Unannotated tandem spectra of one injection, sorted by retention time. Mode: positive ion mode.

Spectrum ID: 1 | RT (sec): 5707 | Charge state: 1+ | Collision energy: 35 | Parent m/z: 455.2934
peak_mz,int [%]
203.1631,17
207.2054,14
209.1698,6
211.0514,4
225.2074,22
227.0916,11
245.1882,3
253.1432,36
271.1978,6
363.4143,3
381.2329,25
391.3375,13
392.3418,9
395.2798,8
423.2788,100
427.3684,5
436.4170,4
437.4286,20
//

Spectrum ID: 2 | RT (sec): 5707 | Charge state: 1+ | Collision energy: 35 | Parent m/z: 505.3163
peak_mz,int [%]
145.0163,10
177.0626,100
251.1784,4
417.3058,4
431.4919,5
447.4442,3
459.3028,4
486.5827,5
487.3548,15
//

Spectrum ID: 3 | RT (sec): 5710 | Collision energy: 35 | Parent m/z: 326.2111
peak_mz,int [%]
148.0902,3
182.0882,10
184.1366,8
186.0735,5
196.1101,3
198.0369,100
199.1292,7
200.1633,4
210.2095,7
212.2282,8
226.1932,16
227.0879,17
228.0810,8
240.1888,18
241.1927,6
254.2115,7
255.1907,3
266.2118,18
268.2318,9
269.2257,4
283.2283,41
284.2347,59
298.3592,20
308.2272,61
//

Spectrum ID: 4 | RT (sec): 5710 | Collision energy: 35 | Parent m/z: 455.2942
peak_mz,int [%]
192.0858,3
203.1799,25
207.1107,17
209.2357,8
211.2006,8
225.1959,23
227.1387,12
235.1353,3
245.1713,3
253.1426,51
271.1641,8
283.2868,3
381.2589,33
391.3457,11
392.3218,9
395.4574,7
405.3895,3
409.2672,4
422.7153,25
423.3368,100
427.3982,6
437.3905,24
//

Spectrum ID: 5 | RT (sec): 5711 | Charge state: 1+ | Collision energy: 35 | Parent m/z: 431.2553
peak_mz,int [%]
169.0694,40
177.0120,7
179.1504,9
187.0423,9
197.2363,6
209.0865,13
263.2088,56
271.1345,7
277.1934,7
299.1615,8
301.1657,9
307.1135,9
314.3523,7
315.3259,8
317.2558,16
327.1561,6
343.2795,18
345.2203,8
349.6695,9
360.8026,16
368.4228,9
373.3849,9
375.3307,32
385.3272,11
388.3929,10
389.3240,13
390.2896,8
395.4420,7
397.3353,9
398.9480,13
400.0026,6
402.4574,8
403.4950,7
407.3148,10
412.2822,31
413.3639,100
//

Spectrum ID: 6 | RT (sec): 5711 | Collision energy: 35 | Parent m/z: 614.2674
peak_mz,int [%]
295.2386,5
374.1210,7
405.1177,6
408.9601,7
417.2698,33
423.1233,8
425.4331,16
427.4018,6
439.3208,6
441.3784,10
459.2003,7
471.3278,7
479.3745,7
483.3782,12
509.4160,10
511.4009,6
521.1614,6
532.4783,6
539.7222,11
549.9207,8
551.3802,5
553.5043,33
554.2802,6
555.2852,6
564.4786,12
567.6086,26
568.3400,9
569.0127,10
571.9517,7
577.2215,12
578.5983,9
583.3431,6
585.4464,11
595.5052,100
596.5283,62
597.1993,21
//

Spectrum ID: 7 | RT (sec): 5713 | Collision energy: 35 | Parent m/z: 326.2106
peak_mz,int [%]
107.0454,4
181.1201,3
182.0619,11
184.0734,9
185.0959,4
186.1594,5
198.0787,100
199.1139,7
200.1396,4
210.1302,5
212.0699,8
224.1953,3
226.1526,20
227.0839,18
228.1355,8
240.1603,22
241.1674,6
242.2440,4
254.2440,6
266.1644,19
268.2749,13
269.1844,17
270.3240,4
280.2800,3
283.2161,47
284.2612,57
298.2313,21
307.2607,5
308.2921,51
//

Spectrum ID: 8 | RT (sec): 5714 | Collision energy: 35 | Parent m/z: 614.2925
peak_mz,int [%]
223.0918,8
251.1232,9
255.1701,6
265.2067,7
307.3535,7
327.3273,12
409.4526,6
411.3628,6
415.4233,11
417.2687,13
423.3145,9
425.3125,11
429.2375,8
459.3420,8
483.4594,8
490.8948,11
499.4487,7
502.3634,7
513.2746,12
515.5640,8
517.6573,6
525.1855,8
539.2677,9
542.0976,10
550.9460,11
553.5173,26
554.7062,15
555.5266,10
557.4837,6
567.5076,11
568.8330,12
569.7305,7
570.6142,6
595.4293,100
596.4569,49
597.2693,14
//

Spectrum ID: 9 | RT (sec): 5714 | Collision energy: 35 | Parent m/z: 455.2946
peak_mz,int [%]
203.2105,23
207.0714,13
209.1751,8
211.1739,6
225.1071,21
227.0705,12
235.1142,3
243.1183,3
245.0743,3
253.1356,43
271.1182,7
283.3292,3
363.2373,4
381.3100,29
391.3302,12
392.3294,8
395.3061,8
405.3543,3
419.2593,3
423.3578,100
427.4748,5
436.3694,14
437.3511,25
//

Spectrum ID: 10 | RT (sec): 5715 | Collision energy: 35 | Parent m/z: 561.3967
peak_mz,int [%]
215.0246,7
225.1634,6
252.9167,7
273.1942,7
279.0345,7
293.1182,8
331.3395,16
333.2878,11
338.9937,6
369.2689,9
385.0525,8
389.4014,44
395.3399,7
427.4125,10
431.4304,14
447.4840,43
457.4594,8
473.3415,8
475.7160,7
476.9552,8
485.5356,11
486.7972,9
487.5367,13
489.4426,6
499.5859,10
501.4827,20
503.4914,26
515.4152,12
517.4441,11
525.5454,16
529.4833,25
533.4627,10
538.6252,6
542.6303,27
543.5114,100
544.5446,9
//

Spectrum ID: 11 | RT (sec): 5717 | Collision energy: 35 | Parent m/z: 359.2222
peak_mz,int [%]
117.0936,15
129.0209,9
131.1224,15
133.0932,14
135.0550,17
145.0842,26
146.9517,12
149.0723,10
155.1701,13
157.0631,12
159.0843,18
161.1855,17
163.0954,10
165.0940,12
169.1644,14
173.1103,24
177.1407,12
179.1523,12
183.1701,10
187.1478,22
191.2105,16
197.0499,9
201.1968,22
215.2448,11
219.0202,63
229.1461,21
239.1734,10
245.1583,11
247.1916,15
257.1813,42
265.3225,11
273.1497,10
275.1727,67
303.2828,12
331.3071,12
341.3633,100
//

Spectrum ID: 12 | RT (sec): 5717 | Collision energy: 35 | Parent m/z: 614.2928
peak_mz,int [%]
215.1114,10
237.0905,10
283.1696,9
351.2238,16
367.2492,8
379.3630,11
417.3766,35
418.2036,8
425.4990,13
429.2606,10
437.4173,13
442.9974,9
464.4881,8
476.5197,9
485.6539,9
491.0994,8
515.5611,9
521.2098,9
529.6921,11
532.6000,9
539.4551,25
545.1845,11
553.4757,38
554.5895,20
555.5071,16
564.3046,9
567.6863,29
568.6415,18
577.7255,15
578.9518,13
582.9630,9
595.4294,100
596.4958,88
597.5276,28
598.3267,12
605.2526,10
//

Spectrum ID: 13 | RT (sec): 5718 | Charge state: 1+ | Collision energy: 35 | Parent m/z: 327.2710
peak_mz,int [%]
97.0978,3
108.9739,3
111.0239,5
128.9820,7
131.0045,3
140.9182,3
143.1204,5
155.1487,4
169.1787,4
170.1178,4
183.0694,3
190.2266,3
198.1849,4
199.1969,6
213.1967,6
214.2748,4
227.1603,7
249.2072,12
268.2234,83
281.3179,5
285.3129,5
286.2654,8
291.2558,5
299.2210,5
300.3484,3
309.2969,100
310.2823,70
//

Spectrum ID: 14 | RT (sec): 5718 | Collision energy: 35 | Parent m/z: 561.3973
peak_mz,int [%]
273.2237,18
303.2332,7
311.2410,7
313.1655,8
321.1953,16
331.3618,35
333.2852,12
369.3940,20
379.4121,7
387.3730,11
388.8444,13
390.3912,11
391.2584,14
394.4616,7
403.4780,10
427.4941,23
429.4904,9
431.3354,12
445.4066,10
447.5058,32
448.3989,14
473.2862,15
477.2438,7
485.4529,12
487.3298,10
499.3201,11
501.5036,33
502.6122,9
503.5650,31
505.3974,11
514.5825,9
515.5255,14
519.5168,9
529.4265,32
542.4832,37
543.4759,100
//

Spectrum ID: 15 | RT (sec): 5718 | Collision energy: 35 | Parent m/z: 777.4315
peak_mz,int [%]
355.4254,8
387.3293,8
453.4847,8
493.5721,8
503.4482,8
524.6124,8
525.5421,40
537.5458,8
555.4822,16
561.5588,10
563.4647,10
565.5755,23
575.6180,12
577.5764,14
581.3757,7
583.4583,8
585.4381,7
587.4557,8
591.4207,84
592.3604,7
598.2997,10
599.4224,23
603.5099,20
629.2676,17
631.6125,27
649.6093,14
697.9675,10
704.1807,12
715.7159,31
717.8372,8
727.5922,14
733.7360,56
741.4630,7
745.4513,9
758.6083,25
759.5688,100
//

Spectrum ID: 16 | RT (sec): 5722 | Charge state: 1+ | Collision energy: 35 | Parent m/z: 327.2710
peak_mz,int [%]
95.0336,3
96.9614,4
109.0119,4
110.9950,3
129.0843,9
131.0470,4
143.1091,6
155.0338,5
169.1530,3
199.0753,6
213.1780,5
214.1935,4
227.1944,10
228.1355,4
249.1471,10
250.3123,5
281.2630,6
284.3451,3
285.2976,4
286.2799,6
291.2890,4
292.2828,4
299.2176,5
300.3538,4
309.2717,100
310.2832,68
//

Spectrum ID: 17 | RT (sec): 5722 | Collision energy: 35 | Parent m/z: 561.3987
peak_mz,int [%]
224.9772,9
273.0896,16
304.2132,11
311.3206,12
321.0457,19
322.2837,21
327.3741,9
331.2026,46
333.4020,9
351.2043,9
369.3694,12
385.4626,12
389.4190,70
394.4208,9
403.3409,10
427.4134,19
431.3370,10
443.4723,12
445.3601,10
447.5036,95
458.5385,8
475.3755,15
485.3199,24
486.2907,9
501.3749,33
503.4998,31
504.7123,11
515.5923,20
517.4949,14
525.6081,10
529.2220,43
530.2693,11
533.5497,10
542.4556,37
543.5089,100
544.6314,14
//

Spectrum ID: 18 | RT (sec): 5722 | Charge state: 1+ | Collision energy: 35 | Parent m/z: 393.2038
peak_mz,int [%]
169.0798,10
191.0945,4
209.1530,12
212.0317,4
221.1502,5
229.0769,4
239.1098,3
251.2329,4
254.9806,14
275.2147,5
276.2082,6
277.2605,6
278.2306,9
279.2739,5
281.1639,4
291.2589,16
303.3710,4
305.1552,4
308.0183,4
309.2369,13
319.2602,4
321.3424,5
323.8649,6
333.2005,14
335.3372,21
347.3661,12
349.2553,5
350.7764,5
357.2411,4
363.2822,5
364.2907,8
365.3904,14
373.2284,4
374.3204,91
375.2586,100
378.2704,31
//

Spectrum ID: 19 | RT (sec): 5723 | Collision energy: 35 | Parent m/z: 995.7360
peak_mz,int [%]
324.9998,19
342.3894,16
349.0791,21
399.2050,18
430.2578,29
469.4371,17
475.7124,22
497.7086,35
513.2104,33
518.4271,20
541.3082,16
552.3346,26
572.7284,33
579.6388,21
608.8115,27
623.4103,26
668.3319,41
677.6038,20
698.1844,47
700.3807,35
715.5447,38
719.6697,22
741.7187,18
742.3257,16
758.6498,18
809.3007,24
881.5647,19
886.5233,39
906.0190,26
907.6295,35
941.6583,44
949.5052,30
952.0869,17
971.9377,23
977.1265,58
977.7815,100
//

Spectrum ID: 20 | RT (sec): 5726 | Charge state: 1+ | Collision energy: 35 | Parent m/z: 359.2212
peak_mz,int [%]
117.0800,12
121.1044,8
130.9464,18
133.0095,16
135.0855,11
145.0750,27
149.1722,9
154.9817,10
159.0830,27
161.0053,15
163.1773,11
165.1686,9
169.1434,16
171.1675,11
173.1842,21
176.9999,13
179.1105,12
183.1682,11
187.1289,23
189.1338,12
191.1690,11
201.1401,26
205.1801,12
207.1849,12
215.1194,10
219.0746,62
229.2105,19
235.2224,9
247.2812,24
251.2633,19
257.1836,49
274.2776,10
275.3101,65
298.3381,9
331.3585,11
341.3408,100
//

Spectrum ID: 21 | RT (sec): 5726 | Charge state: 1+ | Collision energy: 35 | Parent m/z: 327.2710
peak_mz,int [%]
97.0329,3
111.0880,4
129.0186,8
131.0525,4
143.1084,5
155.1548,4
168.9559,3
197.2538,3
199.1052,4
213.1183,8
214.2377,3
227.1234,5
228.1930,4
249.1552,9
250.2631,5
268.1855,34
281.2057,5
284.2346,3
285.3127,3
291.3200,7
292.3613,4
299.3716,5
300.3761,3
309.2946,100
310.2962,67
//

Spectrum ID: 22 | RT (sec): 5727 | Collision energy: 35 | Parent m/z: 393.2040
peak_mz,int [%]
155.0923,4
169.0808,20
203.1663,6
209.0195,5
211.1703,4
239.1808,5
241.2486,5
251.3175,4
254.8436,16
263.1478,6
265.3216,4
275.2784,4
276.2918,4
277.3459,7
278.2832,4
279.1757,6
291.1844,6
293.2449,5
295.1722,8
305.3759,8
309.3811,11
331.3604,4
333.3304,14
335.3279,20
346.3104,5
347.2581,12
349.1961,6
351.4200,4
357.1957,7
361.3807,5
364.3206,10
365.3477,14
374.2812,42
375.3330,100
376.2924,7
378.3715,51
//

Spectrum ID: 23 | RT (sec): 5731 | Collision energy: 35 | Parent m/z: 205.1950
peak_mz,int [%]
81.0424,4
95.0935,20
107.0671,5
109.0752,25
121.0165,17
123.0457,10
135.0380,35
149.0578,100
163.0676,12
//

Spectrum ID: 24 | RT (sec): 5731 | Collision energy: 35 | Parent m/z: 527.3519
peak_mz,int [%]
271.1169,6
283.0873,5
303.1383,6
339.3253,5
341.2745,10
347.2916,5
355.3660,6
359.3826,8
368.3160,6
369.2448,8
371.3170,8
381.4530,6
383.4199,9
387.3348,5
397.4033,8
398.4384,7
399.3754,9
401.3657,10
411.4164,7
415.0791,8
428.4851,7
429.4680,7
439.4258,9
443.3481,5
463.3695,7
467.4230,97
469.5456,5
481.2929,9
483.4689,8
485.3934,100
491.5554,8
495.3537,7
498.5582,12
499.5128,20
508.4940,25
509.5660,48
//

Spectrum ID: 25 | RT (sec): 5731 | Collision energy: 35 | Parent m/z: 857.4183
peak_mz,int [%]
301.1796,14
311.2960,14
363.2446,7
393.4579,8
431.1631,7
433.2655,7
442.8020,10
459.5562,9
475.4183,7
477.3853,8
489.4253,7
505.2910,7
581.5821,7
583.6226,7
595.0491,7
615.4844,16
621.4492,8
645.4855,13
655.1452,11
659.2036,15
684.7931,7
725.4561,9
745.7215,7
759.6129,7
770.8860,8
779.6362,13
780.3326,8
796.9860,9
797.7446,8
798.7690,23
807.6340,52
813.8190,16
824.4852,7
825.6370,32
838.8566,79
839.6535,100
//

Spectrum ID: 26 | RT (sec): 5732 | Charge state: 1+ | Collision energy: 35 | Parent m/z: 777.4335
peak_mz,int [%]
493.5918,12
503.4730,8
525.4927,22
537.5317,7
555.3701,8
557.4358,5
563.5939,11
564.6218,7
565.6390,14
579.4057,13
581.4109,16
591.3096,30
599.5212,22
603.6873,5
605.5921,6
611.4341,6
629.4186,11
631.5250,25
646.7432,7
649.4823,16
697.4786,9
704.2424,17
705.5792,5
715.6104,24
717.2886,7
717.9310,10
727.4684,9
731.6492,10
732.9263,12
733.6843,35
740.7005,8
741.6707,8
745.4555,8
749.7488,6
758.7940,31
759.6997,100
//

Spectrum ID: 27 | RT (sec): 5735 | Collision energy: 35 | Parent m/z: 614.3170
peak_mz,int [%]
251.1709,10
349.4036,10
367.4249,12
384.3733,14
387.3774,12
423.3770,10
425.3128,15
429.4255,13
431.3440,18
441.4195,16
443.3142,15
455.5310,9
463.1437,14
472.3416,14
481.4019,12
483.5202,17
485.5528,13
496.3706,11
509.8498,14
525.5112,19
550.2454,57
551.5656,33
553.3991,63
554.4468,26
557.6854,10
567.4924,21
568.3990,11
570.9372,13
577.6355,11
578.6654,18
579.4575,11
583.5967,11
585.5406,41
595.4194,100
596.4480,78
597.3301,41
//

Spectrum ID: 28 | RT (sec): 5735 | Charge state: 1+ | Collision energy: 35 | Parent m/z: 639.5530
peak_mz,int [%]
205.0361,7
219.2012,8
274.9696,9
281.2248,9
284.2716,7
319.2387,9
345.3154,7
351.2440,7
369.3415,16
371.3912,25
387.2286,35
389.3004,86
391.2030,7
393.2438,7
405.4050,7
406.9117,61
411.2017,30
427.4009,9
428.3311,20
429.4573,25
430.3550,7
451.7342,8
513.3648,9
551.4796,12
553.4805,17
565.6194,10
578.6000,9
579.6436,8
581.5220,9
593.2375,12
602.8928,8
607.5608,13
611.6178,25
620.6838,43
621.5528,100
622.4538,7
//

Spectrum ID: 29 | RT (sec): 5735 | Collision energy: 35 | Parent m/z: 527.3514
peak_mz,int [%]
255.1938,7
289.1060,6
299.3452,6
327.2997,6
339.1938,8
340.3959,6
341.3858,7
357.2676,10
359.2886,8
361.2495,6
365.3047,7
369.4368,10
373.3671,14
383.3146,12
385.3025,11
387.3066,13
399.4875,10
401.3328,6
414.3849,6
427.3509,6
428.4320,9
439.3900,8
443.4952,8
457.5604,6
467.3989,100
469.4613,7
470.7927,6
481.3461,9
483.7086,10
484.8111,13
485.5402,88
491.3496,6
498.5767,16
499.5510,25
508.5106,31
509.5048,45
//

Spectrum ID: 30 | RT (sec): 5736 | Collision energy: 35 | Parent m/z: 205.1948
peak_mz,int [%]
81.0475,4
95.0148,18
107.0717,6
109.0085,23
121.0050,15
123.0514,10
135.0457,38
149.0628,100
163.0856,11
177.0661,3
//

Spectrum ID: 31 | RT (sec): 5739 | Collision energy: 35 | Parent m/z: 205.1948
peak_mz,int [%]
81.0457,4
94.9649,20
107.0163,6
109.0156,24
121.0724,15
123.0853,10
135.0250,36
149.0894,100
163.1157,11
177.0913,4
//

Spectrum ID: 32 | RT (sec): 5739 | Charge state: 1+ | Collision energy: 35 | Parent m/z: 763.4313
peak_mz,int [%]
393.2422,5
410.7236,17
411.4719,100
531.4855,4
549.4492,4
567.3522,3
585.5589,4
611.4890,5
677.3207,4
719.5071,8
744.5485,5
745.6205,19
//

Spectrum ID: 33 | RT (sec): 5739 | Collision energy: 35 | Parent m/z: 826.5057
peak_mz,int [%]
398.2706,9
405.4738,9
419.3412,21
439.4998,10
451.4180,10
497.8058,10
503.7245,9
505.3438,11
534.3127,10
543.3494,15
575.1020,9
627.5817,9
645.3940,9
651.7235,10
657.6508,100
658.6331,66
659.6822,10
663.5495,11
668.9915,15
678.5091,18
696.0699,15
697.6691,12
714.3150,12
735.6280,13
737.9401,9
744.5686,11
750.5618,14
765.6420,12
768.0214,25
769.4652,9
780.2755,10
781.7805,32
784.3616,11
789.9307,19
807.5456,61
808.5170,73
//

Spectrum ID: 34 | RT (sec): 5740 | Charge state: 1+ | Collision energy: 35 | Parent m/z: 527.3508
peak_mz,int [%]
243.1675,7
257.3085,6
271.0953,7
285.2934,8
341.3285,14
343.2904,9
356.9521,9
359.3251,15
361.4471,8
368.3359,6
369.3559,12
382.4061,7
385.4097,13
397.3625,9
399.3802,8
400.4088,8
401.3196,9
411.4624,7
415.4313,6
427.4550,7
428.3402,11
429.4825,13
439.4305,11
441.3698,8
453.1839,9
457.4802,7
467.4475,90
468.7014,8
481.5729,12
483.5007,10
485.4909,100
497.4012,8
498.4961,32
499.5168,29
508.6562,80
509.4798,58
//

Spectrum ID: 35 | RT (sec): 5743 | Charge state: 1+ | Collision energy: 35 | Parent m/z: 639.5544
peak_mz,int [%]
189.0615,5
191.0009,6
205.1964,8
219.1688,5
283.3271,5
327.1823,5
347.2580,8
369.3988,8
370.6638,6
375.3320,5
386.7389,7
387.3962,21
388.3043,6
389.4144,68
406.8837,61
411.4427,24
412.1354,6
429.4777,9
453.2932,6
470.3955,5
495.4000,5
509.2562,9
553.5797,17
571.7486,5
575.9598,6
579.3371,7
581.4632,6
594.5559,5
603.6708,6
606.6746,5
607.5303,15
611.6317,19
620.6213,31
621.6298,100
622.6432,10
623.6561,5
//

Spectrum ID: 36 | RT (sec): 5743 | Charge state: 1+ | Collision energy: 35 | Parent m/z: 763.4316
peak_mz,int [%]
393.2906,8
411.2595,100
585.4655,4
593.3830,4
611.4243,11
719.5909,4
744.6462,8
745.5925,20
//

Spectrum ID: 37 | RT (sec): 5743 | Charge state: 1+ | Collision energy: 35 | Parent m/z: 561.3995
peak_mz,int [%]
253.0804,10
278.9461,9
291.2292,15
303.1865,10
317.3585,9
321.2648,24
322.3255,14
329.3018,9
331.3716,56
335.1370,11
367.2787,12
369.1612,28
389.3835,63
391.3647,9
403.4496,17
427.4042,12
431.0062,17
443.4275,12
445.3687,13
447.4464,42
448.4922,11
473.5669,12
476.1521,13
485.4800,16
499.5209,14
501.4709,11
503.3082,48
505.6565,14
506.5484,12
511.3678,10
517.0892,15
525.4508,18
529.3259,90
530.3173,25
542.6451,46
543.5772,100
//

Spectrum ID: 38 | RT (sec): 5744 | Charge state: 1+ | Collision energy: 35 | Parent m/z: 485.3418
peak_mz,int [%]
221.0625,7
231.0072,7
259.2099,9
261.2436,14
271.1025,8
275.2027,13
291.3267,18
293.3358,12
295.1120,8
341.3638,11
343.2534,7
345.1764,12
353.2285,9
355.2026,10
357.2862,16
358.1869,9
359.2726,40
368.4284,8
369.3214,7
373.3367,11
385.3881,11
386.4317,19
387.3807,29
401.2491,16
411.2555,9
421.4274,11
425.4216,11
429.5175,19
439.3948,22
441.5079,9
443.3575,12
453.2557,9
455.3844,8
457.5354,60
466.5223,10
467.4488,100
//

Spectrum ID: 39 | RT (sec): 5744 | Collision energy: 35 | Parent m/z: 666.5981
peak_mz,int [%]
382.1655,6
386.2328,7
388.2720,6
405.2228,7
410.1912,7
414.2009,10
423.7371,11
446.4420,8
481.5874,6
484.3431,7
494.7531,8
503.2866,9
544.5816,21
546.7590,6
565.6337,13
579.5979,11
581.8115,6
594.6929,7
599.4055,17
602.1810,8
605.5047,7
606.4672,12
608.7657,11
618.6384,7
620.5459,7
622.3580,21
628.2682,7
630.3480,10
631.1373,8
632.0101,6
634.5959,15
638.4916,13
644.2435,8
648.5024,100
649.3622,27
650.8187,5
//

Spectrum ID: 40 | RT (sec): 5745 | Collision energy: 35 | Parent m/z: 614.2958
peak_mz,int [%]
283.3183,11
337.1456,13
355.2660,9
391.3452,9
397.3311,17
441.4041,9
442.3747,13
477.4469,10
483.4313,16
499.4949,13
509.2410,11
517.4778,9
525.4900,13
526.5251,10
533.2141,10
537.4871,9
539.4772,13
549.5511,28
550.3615,40
551.3937,15
553.4628,67
554.4180,12
555.5447,16
556.5607,10
565.4598,12
567.5709,32
568.6078,38
569.4643,12
578.1719,21
581.4998,14
583.2448,9
584.5009,11
585.5665,17
595.5248,80
596.6271,100
597.5806,39
//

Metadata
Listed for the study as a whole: Petroselinum crispum, blank sample
MS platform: LTQ-FT (Thermo Fisher Scientific)
Run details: organism: Petroselinum crispum; tissue: root; treatment: cultivation shelf grown, 15N labeled; cultivar: Paramount
Study: LC-MS analysis of parsley
Accession: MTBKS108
